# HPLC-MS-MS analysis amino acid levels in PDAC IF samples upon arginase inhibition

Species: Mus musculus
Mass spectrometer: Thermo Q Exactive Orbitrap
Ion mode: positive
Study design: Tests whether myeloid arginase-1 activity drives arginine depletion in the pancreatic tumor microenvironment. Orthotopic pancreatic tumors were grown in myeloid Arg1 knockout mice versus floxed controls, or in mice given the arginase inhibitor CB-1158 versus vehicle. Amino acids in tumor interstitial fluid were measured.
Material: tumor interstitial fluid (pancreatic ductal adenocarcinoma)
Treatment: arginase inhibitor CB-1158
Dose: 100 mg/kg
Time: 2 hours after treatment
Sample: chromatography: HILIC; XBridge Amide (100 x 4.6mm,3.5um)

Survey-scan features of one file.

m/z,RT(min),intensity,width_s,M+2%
228.2259,7.31,4.9e4,18,-
168.0763,7.31,4.0e4,8,-
380.2061,7.31,3.6e4,8,-
129.1385,7.33,8.4e5,17,-
204.2259,7.33,6.9e5,17,-
211.2729,7.33,6.9e5,18,-
307.1215,7.33,2.8e5,10,-
187.0573,7.33,2.2e5,10,-
223.2727,7.33,2.0e5,20,-
203.0314,7.33,2.0e5,7,-
192.0687,7.33,1.8e5,7,-
89.1071,7.33,1.6e5,21,-
138.0912,7.33,1.1e5,19,-
256.0944,7.33,1.1e5,10,-
91.0518,7.33,7.6e4,35,-
184.1806,7.33,6.8e4,33,-
172.1327,7.33,6.2e4,7,-
172.1521,7.33,5.9e4,21,-
75.0564,7.33,5.4e4,18,-
337.1418,7.33,4.5e4,25,-
340.0062,7.33,4.1e4,6,-
148.0965,7.36,4.5e5,10,-
137.1122,7.36,2.7e5,20,-
91.1131,7.36,1.7e5,24,-
172.0963,7.36,1.4e5,14,-
116.1068,7.36,1.4e5,54,-
69.0447,7.36,9.2e4,44,-
441.1383,7.36,6.4e4,11,-
108.0681,7.36,5.1e4,10,-
138.1217,7.38,7.3e5,11,-
246.1332,7.38,2.8e5,10,-
278.1130,7.38,2.0e5,13,-
274.1645,7.38,1.7e5,10,-
419.1569,7.38,1.6e5,14,-
221.0917,7.38,1.5e5,11,-
74.0865,7.38,1.2e5,10,-
172.1191,7.38,9.5e4,22,-
167.0125,7.38,9.3e4,11,-
368.1804,7.38,9.3e4,18,-
69.0698,7.38,9.0e4,11,-
